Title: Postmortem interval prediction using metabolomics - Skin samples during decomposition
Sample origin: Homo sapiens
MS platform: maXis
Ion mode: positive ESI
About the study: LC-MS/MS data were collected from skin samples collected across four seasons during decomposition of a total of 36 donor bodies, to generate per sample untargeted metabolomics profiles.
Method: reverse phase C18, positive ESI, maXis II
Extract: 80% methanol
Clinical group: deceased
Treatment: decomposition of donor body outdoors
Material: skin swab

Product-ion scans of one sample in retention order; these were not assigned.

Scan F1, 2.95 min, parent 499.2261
Ion m/z	rel_int
337.104	100
338.109	13
181.046	12
185.114	12
496.266	6
343.103	6
267.130	5
96.011	5
167.072	5
483.060	5
227.057	5
337.170	5
339.112	5
233.114	5
258.077	5
329.112	5
233.065	4
339.168	4
480.487	4
267.164	4
229.080	4
338.047	4

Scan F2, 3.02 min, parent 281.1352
Ion m/z	rel_int
195.170	100
247.220	80
177.092	77
223.090	70
95.048	68
99.080	67
265.140	67
83.035	60
265.256	51
263.128	49
265.090	49
228.115	45
218.946	43
99.043	42
112.113	39
279.175	39
255.094	33
165.129	31
279.155	27
245.112	22
275.065	11

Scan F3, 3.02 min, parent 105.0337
Ion m/z	rel_int
105.033	100
105.014	13
105.070	13

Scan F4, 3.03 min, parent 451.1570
Ion m/z	rel_int
451.157	100
272.150	8
144.108	6
403.057	6
449.151	5
185.005	5
233.076	5
247.100	5
279.124	5
268.074	5
85.026	4
407.080	4
289.151	4
303.052	4
371.092	4
142.018	4
228.122	4
253.147	4
179.016	4
219.019	4
234.058	4
268.054	4

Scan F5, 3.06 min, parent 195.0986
Ion m/z	rel_int
195.097	100
191.032	10
161.095	9
191.002	9
177.077	8
93.072	7
110.069	7
137.098	6
181.066	5

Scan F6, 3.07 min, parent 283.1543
Ion m/z	rel_int
99.044	100
265.186	97
247.229	94
97.104	91
270.083	85
261.040	84
265.241	82
112.082	80
143.105	74
181.076	67
281.128	66
183.093	63
247.125	63
265.261	59
267.161	59
182.076	55
109.103	54
121.034	54
266.267	54
265.102	52
191.093	51
279.038	51

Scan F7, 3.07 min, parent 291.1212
Ion m/z	rel_int
291.123	100
219.009	13
151.044	12
160.093	11
274.181	11
289.154	9
99.050	9
289.112	9
244.976	9
269.067	8
211.140	8
247.097	7
275.211	6
127.106	6
179.984	6
235.002	5
183.144	3

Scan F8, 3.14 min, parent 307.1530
Ion m/z	rel_int
307.149	100
305.131	8
231.180	6
305.063	4
178.140	3
287.125	3
245.071	3
249.130	3
191.145	3
305.249	3
273.154	2
181.081	2
134.105	2
273.199	2
190.052	2
249.060	2
291.075	2
191.057	2
289.105	2
286.105	2
145.097	2
289.137	2

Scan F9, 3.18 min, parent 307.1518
Ion m/z	rel_int
307.149	100
305.132	6
290.150	4
271.163	4
305.104	3
291.145	3
301.991	3
289.138	3
264.913	3
305.257	3
226.236	3
215.015	3
291.188	3
107.085	3
291.209	3
237.021	3
273.141	3
281.177	3
250.147	2
261.147	2
271.195	2
181.052	2

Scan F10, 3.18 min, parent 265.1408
Ion m/z	rel_int
265.140	100
249.111	16
105.069	13
173.060	13
249.154	12
149.099	11
217.089	11
221.116	10
175.102	9
109.094	9
139.076	8
229.137	8
179.113	8
163.078	8
165.090	8
183.089	8
204.050	8
218.105	8
149.060	8
163.102	7
215.018	7
207.139	7

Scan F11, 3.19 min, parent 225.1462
Ion m/z	rel_int
225.145	100
207.139	16
203.045	8
191.100	6
207.090	6
107.041	5
189.136	5
163.075	5
181.125	5
95.048	5
123.074	4
161.120	4
191.135	4
200.942	4
153.123	4
209.054	2

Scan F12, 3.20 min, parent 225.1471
Ion m/z	rel_int
225.145	100
209.113	11
209.152	9
147.120	8
137.092	5
161.032	5
206.133	5
163.112	4
193.050	4
182.990	4
194.980	4
209.074	4
83.052	4
169.095	4
189.787	4
208.138	4
181.049	4
195.062	4
133.139	3
207.099	3
125.060	3
150.107	3

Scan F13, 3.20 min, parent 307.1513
Ion m/z	rel_int
307.151	100
122.109	9
291.187	9
93.074	8
253.177	8
289.189	8
189.096	7
214.993	7
251.002	7
259.135	7
205.067	7
173.094	6
161.062	6
287.029	6
107.081	6
291.235	6
305.264	6
103.041	6
273.182	6
181.054	5
147.000	5
305.134	5

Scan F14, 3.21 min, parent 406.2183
Ion m/z	rel_int
247.095	100
337.109	99
236.880	83
337.080	79
223.103	77
251.133	77
265.071	75
124.068	70
351.001	70
135.082	62
238.097	62
389.167	62
163.047	61
133.091	59
141.058	59
350.021	59
89.062	57
368.195	57
315.041	56
333.153	56
308.132	55
143.076	54

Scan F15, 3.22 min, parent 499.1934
Ion m/z	rel_int
499.194	100
337.104	16
497.095	5
161.057	5
455.827	5
291.124	4
309.066	4
185.038	4
261.084	4
496.273	4
279.127	4
480.148	4
229.140	4
471.145	4
497.181	4
185.105	3
242.143	3
296.118	3
335.191	3
185.069	3
314.093	3
365.153	3

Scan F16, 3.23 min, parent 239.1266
Ion m/z	rel_int
239.124	100
163.076	76
205.093	44
221.140	23
125.103	22
194.099	20
162.169	17
164.082	17
218.096	16
99.026	15
105.042	11
184.994	7
147.076	6

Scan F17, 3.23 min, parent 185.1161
Ion m/z	rel_int
185.113	100
167.148	48
148.120	28
125.090	23
163.118	20
169.094	20
127.095	19
136.947	19
156.104	19
163.095	18
181.114	16
107.090	15
167.106	14
157.075	11
181.960	5

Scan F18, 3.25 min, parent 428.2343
Ion m/z	rel_int
428.232	100
426.175	38
133.081	29
325.145	25
273.078	24
239.126	23
409.216	23
87.035	23
233.076	22
89.057	20
237.118	19
283.178	19
269.161	19
331.164	18
100.037	18
359.084	17
391.092	16
299.166	16
292.174	15
141.057	15
282.983	15
407.158	15

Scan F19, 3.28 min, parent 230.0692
Ion m/z	rel_int
105.034	100
215.021	67
230.071	57
197.009	27
150.056	26
160.984	21
212.100	20
106.038	15
207.059	11
149.050	11
163.027	10
225.052	9
178.993	9
106.014	6
145.016	5
100.980	4
181.044	4
211.093	4
197.042	4
147.978	4
181.024	3
207.022	3

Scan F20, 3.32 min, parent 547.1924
Ion m/z	rel_int
337.104	100
338.106	21
233.077	13
234.082	4
339.119	3
336.177	1
233.033	1
149.061	1
336.938	1

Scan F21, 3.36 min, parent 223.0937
Ion m/z	rel_int
105.036	100
95.086	58
167.038	57
205.104	50
147.073	49
190.125	47
205.118	47
183.099	46
101.054	44
181.102	40
161.100	39
185.033	39
188.121	38
113.057	37
179.141	32
207.101	32
207.128	32
204.080	27
103.040	11

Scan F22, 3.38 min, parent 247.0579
Ion m/z	rel_int
247.060	100
211.119	38
105.016	33
149.062	25
189.114	23
149.030	22
149.098	21
229.100	20
105.033	16
187.092	16
122.098	16
230.105	14
229.132	14
237.082	10

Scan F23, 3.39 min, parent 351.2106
Ion m/z	rel_int
349.158	100
235.059	69
235.097	58
333.206	55
294.177	52
349.194	50
107.040	45
189.040	45
195.069	44
271.009	44
297.172	44
183.106	43
138.068	41
167.033	41
297.217	40
164.074	38
251.129	38
272.066	38
315.141	38
197.014	37
134.108	35
293.156	35

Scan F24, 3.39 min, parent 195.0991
Ion m/z	rel_int
177.073	100
137.098	98
191.056	80
151.076	78

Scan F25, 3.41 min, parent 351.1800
Ion m/z	rel_int
351.180	100
235.095	35
349.196	29
235.077	21
277.101	20
349.137	16
293.144	16
294.133	13
335.151	11
291.142	11
197.000	10
209.068	8
307.144	8
210.076	8
284.130	8
333.219	8
333.299	7
252.170	7
221.161	7
321.956	7
105.073	7
207.141	7

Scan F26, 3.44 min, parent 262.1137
Ion m/z	rel_int
262.110	100
135.079	25
219.068	19
182.051	16
197.015	16
204.049	16
227.169	15
195.105	14
105.024	12
191.051	12
129.014	11
233.113	11
237.041	11
260.092	10
153.093	9
203.053	7

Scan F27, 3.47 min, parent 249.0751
Ion m/z	rel_int
249.077	100
129.049	60
207.057	15
203.152	14
102.070	14
173.198	14
245.041	14
197.019	13
237.036	13
215.027	12
117.006	10
221.060	8

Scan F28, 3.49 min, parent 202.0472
Ion m/z	rel_int
202.051	100
151.083	42
103.078	35
153.128	34
144.085	28
93.072	25
141.083	25
179.008	25
155.094	24
142.984	23
121.099	22
162.886	12
149.054	9

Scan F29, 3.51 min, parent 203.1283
Ion m/z	rel_int
203.124	100
139.108	44
149.094	18
185.112	18
167.107	11
131.087	10
139.080	10
107.078	10
178.989	9
125.021	8
93.072	7
140.109	5
95.083	4

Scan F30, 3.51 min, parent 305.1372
Ion m/z	rel_int
305.133	100
124.086	12
231.012	11
287.196	11
251.202	11
292.151	11
303.074	10
191.140	10
278.094	10
203.125	9
127.082	9
303.131	9
246.043	8
303.169	8
241.136	8
287.080	8
242.968	8
223.120	7
287.127	7
285.045	7
177.052	7
228.130	7

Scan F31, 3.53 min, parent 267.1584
Ion m/z	rel_int
267.155	100
137.065	8
249.151	8
157.068	7
183.101	7
261.117	7
149.098	7
215.004	7
131.058	6
166.069	6
105.074	6
251.154	6
250.146	6
249.113	5
113.095	5
231.101	5
265.085	5
224.158	5
228.234	5
209.193	5
155.101	5
105.032	4

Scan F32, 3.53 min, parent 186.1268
Ion m/z	rel_int
163.118	100
121.104	58
139.100	58
93.072	47
181.129	46
111.115	43
141.127	41
123.107	37
133.072	37
169.126	36
133.097	35
180.964	32
109.059	27
149.086	21

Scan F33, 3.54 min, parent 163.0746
Ion m/z	rel_int
163.072	100
105.037	19
121.099	14
145.104	9

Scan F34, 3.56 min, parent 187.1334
Ion m/z	rel_int
187.135	100
163.115	32
123.117	21
95.090	15
169.120	15
133.097	12
163.091	11
164.117	11
142.126	9
181.125	7
168.108	7
105.032	6

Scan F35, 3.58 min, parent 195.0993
Ion m/z	rel_int
162.084	100
169.045	98
177.124	58
133.091	55
164.080	55
168.098	52

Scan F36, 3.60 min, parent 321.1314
Ion m/z	rel_int
321.132	100
301.118	7
95.089	5
319.177	5
210.051	5
319.160	5
176.112	5
113.097	5
319.123	5
169.115	4
111.073	4
305.197	4
279.226	4
229.141	4
249.197	4
259.093	4
257.146	4
287.126	3
294.219	3
249.073	3
123.067	3
213.172	3

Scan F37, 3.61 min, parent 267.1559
Ion m/z	rel_int
267.153	100
83.040	12
93.070	11
249.124	11
137.061	11
249.144	11
263.023	10
265.134	10
161.101	9
193.003	9
227.060	9
261.059	9
170.051	8
221.133	8
248.130	8
250.155	8
217.045	7
175.009	7
249.080	6
155.102	6
247.133	6
191.131	4

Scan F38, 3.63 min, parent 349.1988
Ion m/z	rel_int
349.198	100
347.174	13
191.106	7
207.065	7
347.255	7
333.204	6
166.065	6
287.111	6
205.105	6
105.043	5
313.167	5
139.041	5
211.131	5
319.191	5
247.084	5
289.147	5
316.930	5
319.167	5
121.053	4
123.075	4
265.109	4
331.264	4

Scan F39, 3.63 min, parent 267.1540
Ion m/z	rel_int
267.154	100
249.148	18
250.190	13
249.183	10
250.117	9
146.050	9
249.079	8
166.092	7
208.132	7
209.099	7
248.117	7
257.058	7
265.126	7
81.072	6
231.182	6
233.158	6
197.017	6
186.991	6
243.097	5
265.250	4
161.855	4
191.105	2

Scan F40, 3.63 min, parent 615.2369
Ion m/z	rel_int
615.232	100
337.102	14
303.121	7
149.048	7
415.201	6
177.103	6
613.349	6
91.051	5
483.194	5
613.239	5
101.062	5
427.892	4
96.055	4
233.078	4
85.014	4
137.099	4
525.245	4
295.165	4
281.152	4
332.099	4
299.117	4
416.201	4

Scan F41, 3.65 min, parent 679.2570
Ion m/z	rel_int
365.134	100
337.106	44
366.138	15
338.106	10
367.140	9
367.196	6
339.115	5
191.109	5
297.161	4
337.201	3
261.098	3
365.195	3
127.075	3
240.153	3
365.058	3
291.161	3
560.298	3
99.043	3
151.037	3
95.041	3
499.149	2
143.044	2

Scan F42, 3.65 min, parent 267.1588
Ion m/z	rel_int
207.136	100
249.145	59
181.112	48
208.130	48
259.129	36
137.060	35
164.114	35
245.041	35
222.205	32
147.082	26
221.189	25
180.099	23
178.976	16
155.101	12
251.144	8

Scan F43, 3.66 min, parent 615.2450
Ion m/z	rel_int
337.103	100
303.126	56
405.192	37
81.051	33
257.051	30
195.113	30
337.191	30
403.172	27
217.046	25
221.123	25
613.362	25
277.163	24
407.187	24
81.036	24
304.125	24
191.114	23
275.042	23
279.154	23
299.993	23
157.096	22
175.081	22
226.146	21

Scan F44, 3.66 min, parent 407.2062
Ion m/z	rel_int
407.205	100
405.197	44
337.096	16
251.132	16
233.087	15
309.171	14
339.229	12
220.150	11
188.140	10
359.135	10
405.149	9
141.082	9
237.140	9
251.109	9
95.054	8
252.135	8
294.143	8
405.103	8
389.118	8
163.064	8
187.127	8
339.188	8

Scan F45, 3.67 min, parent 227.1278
Ion m/z	rel_int
163.107	100
209.161	82
135.122	54
181.125	53
211.094	49
210.157	47
99.044	46
149.068	43
191.085	42
182.961	41
93.066	37
128.078	35
209.111	30
185.115	29
106.069	25
145.099	25
149.042	24
193.099	21
122.070	20
141.096	16

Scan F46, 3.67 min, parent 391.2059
Ion m/z	rel_int
389.249	100
389.173	22
228.122	15
233.061	15
203.094	12
233.077	11
377.325	10
167.117	10
173.110	10
168.068	10
251.123	9
278.128	9
181.086	9
245.138	9
179.069	9
189.098	9
225.110	9
309.100	8
229.098	8
373.099	8
219.053	8
223.105	8

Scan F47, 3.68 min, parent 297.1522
Ion m/z	rel_int
107.053	100
295.184	77
133.066	58
295.109	50
197.066	48
167.161	46
159.098	42
182.126	41
125.137	40
209.019	38
137.059	35
197.018	35
135.085	33
138.056	32
105.035	31
195.063	31
244.149	31
211.079	30
227.074	29
245.034	29
295.017	29
247.087	29

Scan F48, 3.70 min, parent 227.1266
Ion m/z	rel_int
105.030	100
119.050	92
209.156	89
163.112	75
225.152	61
91.051	57
121.052	53
89.054	52
181.127	50
185.101	49
210.137	44
117.068	42
145.094	40
151.110	40
149.060	38
127.090	37
211.077	34
211.097	33
175.077	32
149.152	15
209.121	11
211.232	10

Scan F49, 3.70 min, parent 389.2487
Ion m/z	rel_int
389.248	100
305.084	13
337.115	8
369.133	8
387.152	8
233.080	7
278.089	6
235.079	6
307.080	6
370.246	6
188.081	6
337.021	6
226.113	5
321.080	5
285.070	5
321.042	5
167.063	5
370.149	5
357.137	5
191.129	5
371.231	5
307.053	5

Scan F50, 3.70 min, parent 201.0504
Ion m/z	rel_int
201.049	100
132.961	50
183.106	38
184.137	9

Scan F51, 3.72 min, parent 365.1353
Ion m/z	rel_int
365.135	100
195.101	7
363.179	4
363.220	2
243.092	2
199.093	1
345.146	1
203.116	1
195.054	1
123.045	1
345.216	1
107.085	1
179.069	1
267.161	1
250.101	1
347.216	1
348.192	1
233.143	1
125.056	1
348.118	1
149.062	1
311.143	1

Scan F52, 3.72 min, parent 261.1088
Ion m/z	rel_int
261.106	100
225.148	6
240.055	6
129.072	6
225.129	6
117.036	5
226.133	4
207.074	4
209.144	4
161.129	4
227.131	4
241.137	4
243.116	3
247.076	3
224.169	2
185.992	1

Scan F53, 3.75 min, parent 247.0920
Ion m/z	rel_int
247.094	100
173.117	12
228.104	12
196.099	11
185.081	11
207.067	9
161.101	7

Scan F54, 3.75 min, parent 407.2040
Ion m/z	rel_int
407.205	100
233.076	54
405.199	27
163.077	15
234.078	15
339.230	13
215.128	12
215.014	11
195.102	11
99.918	11
149.052	10
181.080	10
179.036	10
405.161	9
270.126	9
373.056	9
216.075	9
155.108	8
218.120	8
404.989	8
277.137	8
298.191	8

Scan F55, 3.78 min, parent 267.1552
Ion m/z	rel_int
267.155	100
265.144	26
249.147	14
109.103	11
140.036	11
231.094	11
251.171	11
244.051	10
121.068	9
151.104	9
209.124	9
166.046	8
177.109	7
139.076	7
196.992	7
215.060	7
159.120	7
231.140	3
226.236	2

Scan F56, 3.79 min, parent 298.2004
Ion m/z	rel_int
281.148	100
247.080	57
282.174	57
296.185	55
211.067	53
296.204	46
173.073	42
109.033	40
109.063	40
155.031	40
281.114	40
205.123	37
240.149	37
259.148	34
128.118	34
173.133	34
223.082	34
273.074	34
225.076	33
222.155	33
279.035	33
160.992	31

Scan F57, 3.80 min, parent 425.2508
Ion m/z	rel_int
425.257	100
423.233	55
423.200	36
307.119	32
227.118	28
331.219	22
423.102	22
193.080	22
249.100	22
285.047	21
233.194	21
269.136	21
209.081	20
267.157	19
337.188	19
269.239	19
289.166	18
233.078	17
285.097	17
180.987	17
103.036	16
161.103	16

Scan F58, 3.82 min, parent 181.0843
Ion m/z	rel_int
159.972	100
163.074	47
163.054	42
161.967	39
171.960	35
173.046	26

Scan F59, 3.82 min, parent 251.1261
Ion m/z	rel_int
251.128	100
191.065	18
229.039	17
179.011	13
125.054	12
233.145	11
234.156	11
201.037	10
217.127	10
193.063	8
218.105	4

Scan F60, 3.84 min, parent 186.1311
Ion m/z	rel_int
186.130	100
163.112	89
125.095	21
180.014	20
105.002	19
99.070	17
181.123	16
128.090	14
149.075	11
162.821	8

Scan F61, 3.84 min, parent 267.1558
Ion m/z	rel_int
267.155	100
149.095	15
111.105	13
102.066	11
249.106	11
141.094	10
155.105	10
191.145	9
160.980	9
249.150	8
148.077	8
233.156	7
99.070	7
234.074	7
167.045	6
265.152	6
250.161	5
251.205	4
213.012	3

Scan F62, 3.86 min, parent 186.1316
Ion m/z	rel_int
163.114	100
186.135	65
163.090	26
146.915	22
99.082	19
127.092	18
121.074	16
181.037	16
181.119	16
117.000	13
123.086	12
164.109	5
151.077	5

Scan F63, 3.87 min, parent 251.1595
Ion m/z	rel_int
251.161	100
111.119	10
179.071	9
141.059	9
233.144	8
184.102	7
232.133	7
191.111	7
249.047	7
249.148	6
207.134	5
229.091	5
194.139	3
97.105	2
